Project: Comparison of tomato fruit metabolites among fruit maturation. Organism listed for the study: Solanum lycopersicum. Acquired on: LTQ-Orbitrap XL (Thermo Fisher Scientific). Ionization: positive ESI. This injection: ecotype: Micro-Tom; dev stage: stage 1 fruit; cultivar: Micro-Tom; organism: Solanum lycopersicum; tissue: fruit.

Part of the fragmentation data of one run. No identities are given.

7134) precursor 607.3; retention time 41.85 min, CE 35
(606.9 100)

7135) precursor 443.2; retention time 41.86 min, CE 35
(442.9 100)

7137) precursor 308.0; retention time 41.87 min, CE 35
(265.7 49)
(272.1 46)
(272.7 21)
(280.8 21)
(289.8 100)
(290.7 86)

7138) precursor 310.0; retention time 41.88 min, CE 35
(234.9 10)
(249.9 13)
(251.8 100)
(273.9 10)
(274.8 73)
(281.7 39)
(289.8 19)
(291.8 79)
(292.9 86)
(299.8 5)

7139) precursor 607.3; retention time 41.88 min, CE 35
(606.9 100)

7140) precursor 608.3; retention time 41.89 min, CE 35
(284.6 3)
(305.0 4)
(319.8 3)
(365.1 3)
(382.7 5)
(396.0 14)
(396.9 84)
(427.9 3)
(447.6 5)
(488.2 2)
(510.8 5)
(572.2 9)
(576.9 100)
(591.0 7)

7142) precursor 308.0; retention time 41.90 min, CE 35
(233.8 18)
(265.8 74)
(271.9 27)
(287.9 9)
(289.8 100)
(290.7 83)

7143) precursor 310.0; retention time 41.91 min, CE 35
(178.9 9)
(249.8 6)
(251.8 6)
(263.8 50)
(266.2 4)
(274.1 5)
(282.1 19)
(282.7 9)
(290.7 6)
(291.9 100)
(292.9 6)
(300.1 10)

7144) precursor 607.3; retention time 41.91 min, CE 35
(606.9 100)

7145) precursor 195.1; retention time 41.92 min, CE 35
(194.6 100)

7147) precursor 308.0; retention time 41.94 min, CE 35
(249.7 48)
(272.8 73)
(290.7 100)

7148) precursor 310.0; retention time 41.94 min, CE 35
(263.1 10)
(267.8 32)
(268.7 5)
(287.3 16)
(288.8 100)
(289.8 20)
(292.3 39)
(292.9 12)

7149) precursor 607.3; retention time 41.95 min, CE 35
(606.9 100)

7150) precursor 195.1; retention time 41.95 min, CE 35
(194.6 100)

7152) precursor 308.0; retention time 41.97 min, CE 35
(280.8 19)
(288.7 35)
(289.8 100)
(292.0 8)

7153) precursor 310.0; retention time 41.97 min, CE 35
(246.0 7)
(249.8 8)
(251.9 10)
(263.9 31)
(281.8 14)
(288.7 22)
(291.7 39)
(292.7 100)

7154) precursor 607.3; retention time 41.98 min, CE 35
(606.9 100)

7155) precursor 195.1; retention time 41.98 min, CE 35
(176.9 100)

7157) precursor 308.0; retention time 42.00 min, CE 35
(199.0 23)
(266.8 6)
(271.8 20)
(272.9 6)
(290.7 100)

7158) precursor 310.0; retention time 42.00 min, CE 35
(232.8 13)
(249.8 45)
(275.1 90)
(280.8 72)
(289.8 41)
(293.1 100)

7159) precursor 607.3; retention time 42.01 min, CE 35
(606.9 100)

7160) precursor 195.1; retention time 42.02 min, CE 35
(194.6 100)

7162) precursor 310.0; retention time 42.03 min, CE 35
(168.8 4)
(181.8 7)
(249.9 6)
(251.7 31)
(263.9 12)
(264.9 8)
(268.3 8)
(281.8 44)
(282.8 38)
(290.2 15)
(291.7 100)
(307.4 6)

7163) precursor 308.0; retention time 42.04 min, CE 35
(266.8 16)
(272.9 25)
(279.7 66)
(284.8 4)
(290.8 100)

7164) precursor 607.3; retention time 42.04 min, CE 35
(606.9 100)

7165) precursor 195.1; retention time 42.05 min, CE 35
(194.6 100)

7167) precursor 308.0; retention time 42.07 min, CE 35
(244.8 21)
(265.7 79)
(266.8 79)
(272.3 60)
(272.9 27)
(276.8 61)
(283.9 10)
(289.1 43)
(289.9 100)
(290.8 37)

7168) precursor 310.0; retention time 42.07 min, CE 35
(188.9 4)
(251.9 5)
(291.7 100)
(293.0 16)

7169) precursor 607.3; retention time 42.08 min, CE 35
(606.9 100)

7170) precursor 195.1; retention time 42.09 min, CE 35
(150.9 100)
